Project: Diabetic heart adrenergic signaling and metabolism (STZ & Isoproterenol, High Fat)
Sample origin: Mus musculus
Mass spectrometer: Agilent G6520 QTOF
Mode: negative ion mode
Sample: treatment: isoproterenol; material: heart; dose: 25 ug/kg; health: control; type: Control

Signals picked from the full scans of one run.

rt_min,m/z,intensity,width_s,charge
12.57,324.001,2.5e3,9,-
12.57,361.970,1.4e3,8,-
12.57,154.054,1.0e3,8,-
12.57,909.514,8.3e2,79,-
12.58,187.989,1.2e3,8,-
12.58,212.863,1.1e3,47,-
12.58,344.003,1.1e3,11,-
12.58,400.762,8.6e2,17,-
12.58,215.020,8.0e2,87,-
12.60,359.975,3.0e3,10,-
12.60,219.018,1.6e3,24,-
12.60,221.016,8.1e2,11,-
12.62,201.053,1.1e3,14,-
12.62,470.235,1.0e3,71,-
12.62,345.071,9.2e2,26,-
12.62,360.778,9.0e2,64,-
12.62,243.061,8.5e2,24,-
12.62,846.470,8.4e2,8,-
12.63,517.258,8.9e2,28,-
12.65,195.039,4.1e3,12,-
12.65,746.483,2.6e3,187,-
12.65,230.831,1.6e3,38,-
12.65,307.052,1.6e3,10,-
12.65,230.899,1.1e3,86,-
12.65,232.827,9.1e2,16,-
12.67,214.858,1.2e3,60,-
12.67,302.764,9.1e2,55,-
12.67,262.858,8.6e2,15,-
12.68,225.086,2.6e3,34,-
12.68,342.808,1.8e3,79,-
12.68,280.829,1.2e3,54,-
12.68,416.738,1.1e3,16,-
12.68,888.444,1.0e3,103,-
12.70,442.117,1.3e3,38,-
12.70,174.045,9.2e2,34,-
12.72,114.917,1.7e3,97,-
12.72,165.029,1.6e3,10,-
12.73,192.944,1.1e3,58,-
12.75,132.929,3.1e3,109,-
12.75,188.894,1.7e3,58,-
12.75,334.804,1.2e3,26,-
12.77,156.980,3.5e3,89,-
12.77,862.431,2.0e3,119,-
12.77,416.741,1.3e3,55,-
12.77,354.760,9.1e2,39,-
12.77,490.671,8.6e2,18,-
12.78,441.112,3.4e3,119,1
12.78,278.833,2.3e3,109,-
12.78,296.802,2.1e3,103,-
12.78,304.761,1.1e3,44,-
12.78,190.886,9.3e2,12,-
12.78,772.495,8.5e2,76,-
12.78,280.221,8.1e2,37,-
12.80,212.862,1.4e3,21,-
12.82,292.812,2.7e3,87,-
12.82,350.769,1.9e3,82,-
12.82,336.797,1.0e3,58,-
12.82,384.712,8.1e2,44,-
12.85,276.838,2.9e3,86,-
12.85,116.957,2.1e3,96,-
12.85,352.765,1.7e3,51,-
12.86,238.847,3.1e3,86,-
12.86,308.084,1.8e3,10,-
12.86,247.027,1.2e3,21,-
12.88,386.713,8.0e2,13,-
12.90,312.776,2.3e3,71,-
12.90,172.991,1.2e3,10,-
12.90,820.539,1.0e3,55,-
12.90,334.805,1.0e3,4,-
12.90,249.015,8.6e2,11,-
12.91,72.964,1.7e3,61,-
12.91,366.742,1.5e3,52,-
12.93,294.806,4.0e3,98,-
12.93,228.834,1.8e3,90,-
12.93,270.833,1.4e3,60,-
12.93,863.434,1.1e3,71,1
12.93,748.487,9.6e2,52,-
12.95,496.688,9.4e2,33,-
12.95,836.406,8.8e2,23,-
12.95,252.876,8.5e2,47,-
12.96,434.713,9.6e2,32,-
12.96,503.252,9.1e2,27,-
12.96,262.857,8.6e2,4,-
12.98,196.910,1.3e3,28,-
12.98,515.260,8.9e2,13,-
13.00,405.136,1.1e3,7,-
13.00,426.696,8.8e2,78,-
13.01,60.988,1.9e3,95,-
13.01,180.941,1.1e3,43,-
13.01,846.446,9.3e2,19,-
13.03,222.873,2.0e3,81,-
13.03,368.737,1.8e3,92,-
13.03,290.072,1.7e3,10,-
13.03,114.971,1.7e3,94,-
13.03,260.866,1.5e3,83,-
13.03,414.746,9.4e2,63,-
13.05,358.781,2.4e3,76,-
13.05,489.256,9.1e2,9,-
13.06,195.038,3.9e3,12,-
13.06,432.715,1.5e3,58,-
13.08,529.267,9.9e2,16,-
13.08,864.533,8.4e2,38,-
13.08,354.760,8.2e2,6,-
13.10,230.832,1.5e3,66,-
13.10,334.807,1.0e3,29,-
13.10,280.220,8.0e2,8,-
13.13,304.763,9.4e2,25,-
13.15,310.779,2.7e3,90,-
13.15,506.647,8.5e2,44,-
13.18,374.756,1.8e3,66,-
13.20,370.736,1.1e3,47,-
13.20,442.669,8.3e2,81,-
13.21,869.539,1.3e3,46,-
13.23,405.137,1.3e3,43,-
13.23,145.051,1.2e3,17,-
13.25,836.408,9.1e2,48,-
13.26,515.254,8.7e2,12,-
13.28,117.009,8.9e2,11,-
13.30,116.027,1.1e3,10,-
13.33,529.264,8.4e2,31,1
13.35,352.763,1.3e3,7,-
13.35,362.032,8.5e2,11,-
13.35,260.103,8.4e2,13,-
13.36,487.259,1.5e3,94,-
13.36,212.862,1.2e3,35,-
13.36,489.250,1.1e3,79,-
13.36,434.710,1.1e3,16,-
13.36,461.253,9.0e2,33,-
13.41,196.911,1.2e3,38,-
13.43,176.034,8.1e2,24,-
13.46,863.426,8.2e2,8,-
13.48,260.866,1.0e3,5,-
13.53,515.259,8.8e2,15,-
13.53,864.534,8.0e2,15,1
13.54,156.903,1.6e3,94,-
13.54,134.884,9.5e2,24,-
13.54,334.802,8.8e2,26,-
13.56,352.765,1.3e3,31,-
13.56,442.116,1.1e3,51,-
13.56,248.960,1.1e3,68,-
13.56,828.959,1.0e3,118,-
13.56,260.865,9.4e2,26,-
13.56,470.235,8.7e2,9,-
13.64,193.026,8.4e2,9,-
13.73,959.937,1.3e3,136,-
13.73,214.855,8.1e2,6,-
13.79,248.961,1.0e3,14,-
13.81,333.043,2.3e3,11,-
13.81,145.050,9.7e2,30,-
13.81,270.834,8.5e2,8,-
13.86,188.893,1.0e3,8,-
13.86,470.230,9.7e2,18,-
13.88,196.911,9.7e2,6,-
13.88,470.237,8.4e2,8,-
13.88,214.859,8.2e2,10,-
13.93,307.882,2.9e3,9,-
13.93,365.840,1.2e3,8,-
13.93,275.935,1.0e3,9,-
13.93,347.875,8.8e2,9,-
13.93,301.868,8.3e2,7,-
13.93,299.874,8.0e2,5,-
13.94,227.932,4.1e3,10,-
13.94,291.910,2.9e3,8,-
13.94,209.966,2.7e3,10,-
13.94,245.902,2.4e3,9,-
13.94,211.960,1.4e3,9,-
13.94,436.876,1.1e3,7,-
13.96,267.947,2.5e3,8,-
13.96,380.919,2.2e3,7,-
13.96,189.977,2.1e3,11,-
13.96,511.952,1.8e3,6,-
13.96,251.975,1.6e3,12,-
13.96,229.929,1.4e3,8,-
13.96,342.960,1.4e3,7,-
13.96,571.889,8.7e2,4,-
13.98,346.970,2.8e3,8,-
13.98,495.977,1.8e3,6,-
13.98,533.938,1.3e3,8,-
13.98,458.022,1.1e3,6,-
13.98,309.014,9.8e2,8,-
13.98,191.973,8.8e2,7,-
13.98,136.883,8.7e2,19,-
13.98,517.955,8.1e2,4,-
13.99,473.995,1.8e3,6,1
13.99,531.973,1.0e3,5,-
13.99,965.584,9.7e2,10,1
14.01,525.968,2.1e3,7,-
14.01,509.992,1.8e3,6,-
14.01,547.948,1.4e3,4,-
14.01,585.901,1.2e3,4,-
14.03,360.984,3.1e3,7,-
14.03,394.932,1.5e3,9,-
14.03,323.029,1.3e3,8,-
14.03,488.010,1.1e3,7,-
14.03,450.892,9.8e2,6,-
14.03,393.940,9.5e2,6,-
14.04,545.987,1.2e3,8,-
14.04,991.916,8.0e2,24,-
14.06,539.981,2.7e3,6,1
14.06,134.886,2.2e3,22,-
